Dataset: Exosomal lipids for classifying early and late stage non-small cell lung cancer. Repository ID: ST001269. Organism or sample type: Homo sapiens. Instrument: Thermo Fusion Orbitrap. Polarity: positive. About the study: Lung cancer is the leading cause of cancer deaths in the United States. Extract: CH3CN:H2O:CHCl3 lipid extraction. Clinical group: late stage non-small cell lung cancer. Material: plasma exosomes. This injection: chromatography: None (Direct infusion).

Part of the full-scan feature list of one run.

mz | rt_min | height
472.902 | 4.02 | 3.8e4
806.508 | 4.02 | 3.8e4
490.869 | 4.02 | 3.4e4
694.832 | 4.02 | 3.0e4
217.180 | 4.02 | 2.8e4
669.441 | 4.11 | 6.7e4
760.219 | 4.11 | 4.3e4
338.238 | 4.11 | 4.0e4
569.433 | 4.11 | 3.7e4
368.883 | 4.11 | 3.7e4
573.160 | 4.11 | 3.4e4
558.857 | 4.20 | 5.4e4
834.754 | 4.20 | 5.3e4
475.415 | 4.20 | 4.0e4
878.729 | 4.20 | 3.9e4
294.939 | 4.29 | 7.7e4
572.845 | 4.29 | 5.5e4
550.511 | 4.29 | 4.4e4
465.218 | 4.29 | 4.1e4
682.640 | 4.29 | 3.5e4
538.539 | 4.29 | 3.4e4
250.178 | 4.38 | 5.6e4
436.870 | 4.38 | 4.6e4
626.844 | 4.38 | 3.7e4
422.882 | 4.38 | 3.4e4
329.243 | 4.38 | 2.8e4
226.141 | 4.47 | 6.0e4
853.726 | 4.47 | 5.5e4
855.741 | 4.47 | 4.8e4
664.603 | 4.47 | 4.0e4
905.757 | 4.56 | 7.4e4
156.138 | 4.56 | 5.1e4
644.625 | 4.56 | 4.7e4
1008.908 | 4.56 | 4.4e4
785.588 | 4.65 | 3.2e5
808.585 | 4.65 | 2.9e5
1057.916 | 4.65 | 1.6e5
310.201 | 4.65 | 4.6e4
902.817 | 4.74 | 4.6e5
685.415 | 4.74 | 4.4e5
345.231 | 4.74 | 2.0e5
822.482 | 4.74 | 1.3e5
580.494 | 4.74 | 8.1e4
372.347 | 4.74 | 7.6e4
240.152 | 4.74 | 6.0e4
489.394 | 4.74 | 5.6e4
714.536 | 4.74 | 4.7e4
604.566 | 4.74 | 4.7e4
906.840 | 4.74 | 4.2e4
815.699 | 4.74 | 4.2e4
465.143 | 4.74 | 4.1e4
296.295 | 4.74 | 4.1e4
368.425 | 4.83 | 1.2e6
195.123 | 4.83 | 8.3e5
702.413 | 4.83 | 2.7e5
389.257 | 4.83 | 2.7e5
569.433 | 4.83 | 2.5e5
472.275 | 4.83 | 2.3e5
895.715 | 4.83 | 2.3e5
897.730 | 4.83 | 2.3e5
652.499 | 4.83 | 2.0e5
340.394 | 4.83 | 1.7e5
428.249 | 4.83 | 1.7e5
696.526 | 4.83 | 1.5e5
386.238 | 4.83 | 1.4e5
353.209 | 4.83 | 1.4e5
377.301 | 4.83 | 1.1e5
268.191 | 4.83 | 1.1e5
384.223 | 4.83 | 1.1e5
446.888 | 4.83 | 1.1e5
740.552 | 4.83 | 1.0e5
400.379 | 4.83 | 9.9e4
627.475 | 4.83 | 9.5e4
514.875 | 4.83 | 8.9e4
342.212 | 4.83 | 7.9e4
425.286 | 4.83 | 7.5e4
609.477 | 4.83 | 6.9e4
744.510 | 4.83 | 6.6e4
565.450 | 4.83 | 6.4e4
689.546 | 4.83 | 6.4e4
670.510 | 4.83 | 6.3e4
533.457 | 4.83 | 6.2e4
298.178 | 4.83 | 5.9e4
563.467 | 4.83 | 5.6e4
638.608 | 4.83 | 5.6e4
217.106 | 4.83 | 5.5e4
517.305 | 4.83 | 5.3e4
372.231 | 4.83 | 4.6e4
689.563 | 4.92 | 1.8e5
697.611 | 4.92 | 1.3e5
921.731 | 4.92 | 1.2e5
582.863 | 4.92 | 1.2e5
663.548 | 4.92 | 9.9e4
242.925 | 4.92 | 9.6e4
650.850 | 4.92 | 8.5e4
378.900 | 4.92 | 7.0e4
894.703 | 4.92 | 6.1e4
850.728 | 4.92 | 6.0e4
1215.747 | 4.92 | 6.0e4
867.684 | 4.92 | 4.4e4
810.601 | 5.01 | 5.9e5
485.303 | 5.01 | 5.2e4
607.549 | 5.01 | 4.5e4
566.463 | 5.01 | 4.3e4
450.379 | 5.01 | 3.7e4
376.298 | 5.10 | 5.0e5
599.444 | 5.10 | 3.8e5
424.282 | 5.10 | 2.9e5
923.746 | 5.10 | 1.8e5
898.734 | 5.10 | 1.4e5
823.485 | 5.10 | 7.9e4
919.715 | 5.10 | 7.5e4
613.423 | 5.10 | 7.2e4
871.715 | 5.10 | 6.6e4
494.405 | 5.10 | 6.1e4
301.329 | 5.10 | 5.7e4
328.321 | 5.10 | 4.1e4
270.147 | 5.10 | 4.0e4
687.548 | 5.19 | 8.8e5
701.410 | 5.19 | 5.8e5
711.548 | 5.19 | 3.4e5
893.700 | 5.19 | 9.9e4
690.567 | 5.19 | 9.6e4
869.700 | 5.19 | 7.5e4
922.734 | 5.19 | 7.2e4
605.357 | 5.19 | 5.6e4
1055.900 | 5.19 | 5.6e4
565.502 | 5.19 | 5.1e4
815.700 | 5.19 | 4.4e4
1214.243 | 5.28 | 7.7e4
835.604 | 5.28 | 4.2e4
696.607 | 5.37 | 2.6e5
585.428 | 5.37 | 1.6e5
610.489 | 5.37 | 5.5e4
284.331 | 5.37 | 4.6e4
538.539 | 5.37 | 4.4e4
217.106 | 5.37 | 4.2e4
703.416 | 5.46 | 7.0e4
612.432 | 5.46 | 6.4e4
459.416 | 5.46 | 6.0e4
540.535 | 5.46 | 5.0e4
352.321 | 5.46 | 4.8e4
609.389 | 5.46 | 4.8e4
305.288 | 5.46 | 4.2e4
731.741 | 5.46 | 4.0e4
810.601 | 5.55 | 6.7e5
761.588 | 5.55 | 5.3e5
808.585 | 5.55 | 3.1e5
1214.220 | 5.55 | 7.2e4
723.684 | 5.55 | 6.6e4
214.253 | 5.55 | 4.9e4
1214.144 | 5.55 | 4.9e4
872.719 | 5.55 | 4.7e4
242.284 | 5.55 | 4.6e4
703.408 | 5.55 | 3.9e4
785.588 | 5.64 | 3.4e5
291.136 | 5.64 | 6.5e4
503.377 | 5.64 | 5.2e4
568.406 | 5.64 | 4.4e4
683.491 | 5.64 | 4.4e4
349.178 | 5.73 | 5.1e4
761.588 | 6.00 | 5.6e5
850.786 | 6.00 | 2.3e5
776.599 | 6.00 | 5.9e4
299.306 | 6.00 | 5.0e4
185.117 | 6.00 | 4.0e4
835.604 | 6.09 | 6.1e4
267.195 | 6.09 | 5.5e4
540.330 | 6.09 | 5.2e4
284.258 | 6.09 | 5.0e4
414.321 | 6.09 | 4.3e4
242.211 | 6.09 | 3.8e4
897.774 | 6.18 | 3.5e4
465.143 | 6.27 | 6.0e4
236.113 | 6.27 | 4.8e4
759.638 | 6.27 | 4.8e4
648.577 | 6.36 | 5.8e4
436.870 | 6.36 | 5.3e4
437.186 | 6.36 | 4.8e4
760.822 | 6.36 | 4.2e4
808.585 | 6.44 | 3.4e5
433.331 | 6.44 | 5.3e4
269.267 | 6.44 | 4.7e4
226.180 | 6.44 | 3.9e4
993.743 | 6.44 | 3.8e4
217.084 | 6.53 | 1.3e5
906.710 | 6.53 | 6.9e4
253.143 | 6.53 | 5.0e4
731.741 | 6.53 | 4.6e4
393.297 | 6.53 | 4.5e4
605.585 | 6.53 | 4.2e4
281.211 | 6.53 | 3.8e4
850.786 | 6.71 | 2.3e5
1330.068 | 6.71 | 4.6e4
1022.770 | 6.71 | 3.7e4
742.574 | 6.71 | 3.5e4
722.681 | 6.80 | 1.1e5
612.181 | 6.80 | 4.0e4
909.788 | 6.89 | 7.2e4
226.141 | 6.89 | 6.8e4
